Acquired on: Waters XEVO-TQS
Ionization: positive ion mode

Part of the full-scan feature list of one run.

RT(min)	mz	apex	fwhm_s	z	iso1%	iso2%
2.02	714.918	3.8e7	107	-	-	-
2.02	715.046	3.8e7	105	-	-	-
2.02	831.794	3.4e7	136	-	-	-
2.02	585.237	2.2e7	7	-	-	-
2.04	714.982	4.0e7	107	-	-	-
2.04	831.730	3.3e7	118	-	-	-
2.04	714.534	2.8e7	65	-	-	-
2.04	715.302	2.8e7	43	-	-	-
2.06	485.828	4.3e7	107	-	-	-
2.06	487.621	4.0e7	142	-	-	-
2.06	515.850	2.9e7	38	-	-	-
2.08	515.786	4.4e7	148	-	-	-
2.08	715.110	3.8e7	104	-	-	-
2.08	535.693	2.7e7	31	-	-	-
2.08	515.914	2.4e7	10	-	-	-
2.08	831.538	2.4e7	26	-	-	-
2.08	686.947	2.2e7	24	-	-	-
2.09	714.854	3.9e7	105	-	-	-
2.09	535.885	2.9e7	79	-	-	-
2.11	459.711	4.3e7	117	-	-	-
2.11	487.685	3.3e7	37	-	-	-
2.11	487.749	2.7e7	10	-	-	-
2.13	694.564	2.8e7	42	-	-	-
2.15	459.775	2.9e7	19	-	-	-
2.15	694.628	2.8e7	31	-	-	-
2.17	832.370	2.5e7	9	-	-	-
2.19	714.726	3.6e7	107	-	-	-
2.19	714.662	3.6e7	104	-	-	-
2.19	714.598	3.3e7	99	-	-	-
2.19	715.238	3.3e7	91	-	-	-
2.19	408.693	3.1e7	39	-	-	-
2.19	535.757	2.9e7	59	-	-	-
2.19	752.106	2.5e7	9	-	-	-
2.19	535.629	2.3e7	26	-	-	-
2.21	833.586	2.5e7	33	-	-	-
2.23	409.525	2.9e7	26	-	-	-
2.23	326.433	2.5e7	5	-	-	-
2.27	388.464	2.3e7	5	-	-	-
2.30	240.010	2.8e7	11	-	-	-
2.30	240.394	2.6e7	9	-	-	-
2.38	240.330	2.8e7	22	-	-	-
2.38	240.202	2.7e7	33	-	-	-
2.40	240.074	2.9e7	30	-	-	-
2.46	239.946	2.7e7	11	-	-	-
2.46	535.693	2.5e7	21	-	-	-
2.48	408.693	2.7e7	23	-	-	-
2.51	832.306	2.4e7	6	-	-	-
2.74	714.790	4.0e7	106	-	-	-
2.76	240.330	2.9e7	8	-	-	-
2.76	240.138	2.6e7	39	-	-	-
2.82	686.435	2.6e7	17	-	-	-
2.84	832.242	2.5e7	9	-	-	-
2.89	750.698	3.0e7	17	-	-	-
2.95	535.757	2.7e7	10	-	-	-
2.97	715.302	2.5e7	9	-	-	-
3.03	240.202	2.8e7	10	-	-	-
3.08	759.467	2.7e7	13	-	-	-
3.08	834.290	2.6e7	8	-	-	-
3.18	240.330	2.7e7	11	-	-	-
3.20	715.174	3.6e7	98	-	-	-
3.31	694.500	2.9e7	14	-	-	-
3.35	759.403	2.8e7	10	-	-	-
3.45	240.138	2.6e7	17	-	-	-
3.50	712.486	2.9e7	34	-	-	-
3.58	112.991	2.9e7	11	-	-	-
3.60	240.394	3.0e7	11	-	-	-
3.62	112.799	2.9e7	14	-	-	-
3.64	692.387	3.0e7	10	-	-	-
3.69	112.863	3.0e7	9	-	-	-
3.69	112.927	2.8e7	14	-	-	-
3.71	487.685	3.3e7	35	-	-	-
3.73	240.330	2.9e7	22	-	-	-
3.73	832.242	2.9e7	7	-	-	-
3.79	759.659	3.4e7	138	-	-	-
3.81	833.202	1.3e8	34	-	-	-
3.81	733.672	6.0e7	143	-	-	-
3.81	733.928	5.7e7	146	-	-	-
3.81	734.248	4.3e7	129	-	-	-
3.83	832.690	1.3e8	31	-	-	-
3.83	832.754	1.3e8	34	-	-	-
3.83	832.882	1.3e8	35	-	-	-
3.83	833.266	1.3e8	32	-	-	-
3.83	833.138	1.3e8	34	-	-	-
3.83	833.074	1.3e8	35	-	-	-
3.83	833.010	1.3e8	35	-	-	-
3.83	832.946	1.3e8	35	-	-	-
3.83	832.818	1.3e8	34	-	-	-
3.83	535.949	5.9e7	62	-	-	-
3.83	535.629	4.6e7	50	-	-	-
3.83	536.333	4.2e7	41	-	-	-
3.85	140.969	9.9e7	43	-	-	-
3.85	141.097	9.7e7	45	-	-	-
3.85	140.905	9.6e7	46	-	-	-
3.85	141.289	9.4e7	43	-	-	-
3.85	140.841	9.4e7	41	-	-	-
3.85	140.777	8.6e7	41	-	-	-
3.85	141.417	5.7e7	46	-	-	-
3.85	536.269	4.8e7	51	-	-	-
3.85	734.184	4.8e7	135	-	-	-
3.85	612.313	4.7e7	150	-	-	-
3.85	758.443	3.8e7	142	-	-	-
3.85	760.107	3.7e7	164	-	-	-
3.85	759.275	3.6e7	137	-	-	-
3.87	832.626	1.3e8	30	-	-	-
3.87	833.906	1.3e8	21	-	-	-
3.87	833.330	1.3e8	24	-	-	-
3.87	833.394	1.3e8	19	-	-	-
3.87	834.034	1.3e8	19	-	-	-
3.87	833.458	1.3e8	19	-	-	-
3.87	833.778	1.3e8	19	-	-	-
3.87	833.842	1.3e8	19	-	-	-
3.87	833.714	1.3e8	19	-	-	-
3.87	833.586	1.3e8	19	-	-	-
3.87	833.650	1.3e8	19	-	-	-
3.87	834.098	1.3e8	21	-	-	-
3.87	832.562	1.3e8	19	-	-	-
3.87	141.161	1.0e8	42	-	-	-
3.87	834.354	9.5e7	21	-	-	-
3.87	141.033	9.4e7	48	-	-	-
3.87	140.713	8.7e7	39	-	-	-
3.87	834.418	8.1e7	19	-	-	-
3.87	141.353	8.1e7	46	-	-	-
3.87	140.649	7.9e7	46	-	-	-
3.87	834.482	6.8e7	18	-	-	-
3.87	834.546	6.1e7	18	-	-	-
3.87	536.013	5.8e7	60	-	-	-
3.87	834.674	5.6e7	19	-	-	-
3.87	536.205	5.4e7	48	-	-	-
3.87	535.757	5.3e7	59	-	-	-
3.87	140.585	5.3e7	43	-	-	-
3.87	834.738	5.2e7	16	-	-	-
3.87	834.994	4.9e7	16	-	-	-
3.87	835.122	4.4e7	15	-	-	-
3.87	835.186	4.4e7	10	-	-	-
3.87	763.051	4.1e7	8	-	-	-
3.87	762.987	4.1e7	8	-	-	-
3.87	757.547	3.7e7	136	-	-	-
3.87	831.986	3.6e7	135	-	-	-
3.88	833.970	1.3e8	19	-	-	-
3.88	834.226	1.3e8	19	-	-	-
3.88	832.498	9.2e7	19	-	-	-
3.88	832.434	6.0e7	25	-	-	-
3.88	535.885	5.8e7	66	-	-	-
3.88	834.866	5.3e7	17	-	-	-
3.88	535.693	5.1e7	58	-	-	-
3.88	762.859	4.0e7	7	-	-	-
3.88	535.565	3.8e7	32	-	-	-
3.88	763.115	3.7e7	8	-	-	-
3.90	536.077	5.6e7	58	-	-	-
3.90	612.377	4.2e7	31	-	-	-
3.90	536.397	3.6e7	21	-	-	-
3.92	834.162	1.3e8	19	-	-	-
3.92	834.290	1.2e8	19	-	-	-
3.92	834.610	5.6e7	19	-	-	-
3.92	535.821	5.3e7	60	-	-	-
3.92	834.930	5.1e7	13	-	-	-
3.92	834.802	5.1e7	17	-	-	-
3.92	835.058	4.9e7	15	-	-	-
3.92	762.923	4.2e7	8	-	-	-
3.92	612.441	3.4e7	11	-	-	-
3.94	833.522	1.3e8	19	-	-	-
3.94	750.954	1.0e8	9	-	-	-
3.94	751.018	9.9e7	8	-	-	-
3.94	751.082	9.9e7	8	-	-	-
3.94	750.826	9.4e7	8	-	-	-
3.94	750.890	9.4e7	9	-	-	-
3.94	751.146	8.9e7	8	-	-	-
3.94	750.698	8.4e7	8	-	-	-
3.94	750.762	8.3e7	8	-	-	-
3.94	751.210	8.3e7	8	-	-	-
3.94	751.274	8.2e7	8	-	-	-
3.94	750.634	8.0e7	8	-	-	-
3.94	751.338	6.8e7	8	-	-	-
3.94	750.570	6.0e7	6	-	-	-
3.94	751.402	5.8e7	5	-	-	-
3.94	751.914	5.1e7	5	-	-	-
3.96	141.225	9.8e7	43	-	-	-
3.98	536.141	5.8e7	59	-	-	-
4.02	736.937	6.0e7	6	-	-	-
4.02	736.873	5.8e7	6	-	-	-
4.02	737.001	5.5e7	6	-	-	-
4.02	737.065	5.4e7	6	-	-	-
4.02	736.809	5.2e7	6	-	-	-
4.02	737.129	5.2e7	6	-	-	-
4.02	737.193	5.2e7	5	-	-	-
4.02	736.745	4.9e7	6	-	-	-
4.02	736.680	4.6e7	5	-	-	-
4.07	759.915	3.7e7	36	-	-	-
4.09	714.662	1.3e8	48	-	-	-
4.09	714.726	1.3e8	50	-	-	-
4.09	715.046	1.3e8	50	-	-	-
4.09	715.110	1.3e8	50	-	-	-
4.09	714.982	1.3e8	50	-	-	-
4.09	715.174	1.3e8	48	-	-	-
4.09	714.854	1.3e8	51	-	-	-
4.09	714.918	1.3e8	50	-	-	-
4.09	714.790	1.3e8	50	-	-	-
4.09	612.377	3.3e7	5	-	-	-
4.11	715.238	1.3e8	48	-	-	-
4.11	758.443	3.4e7	26	-	-	-
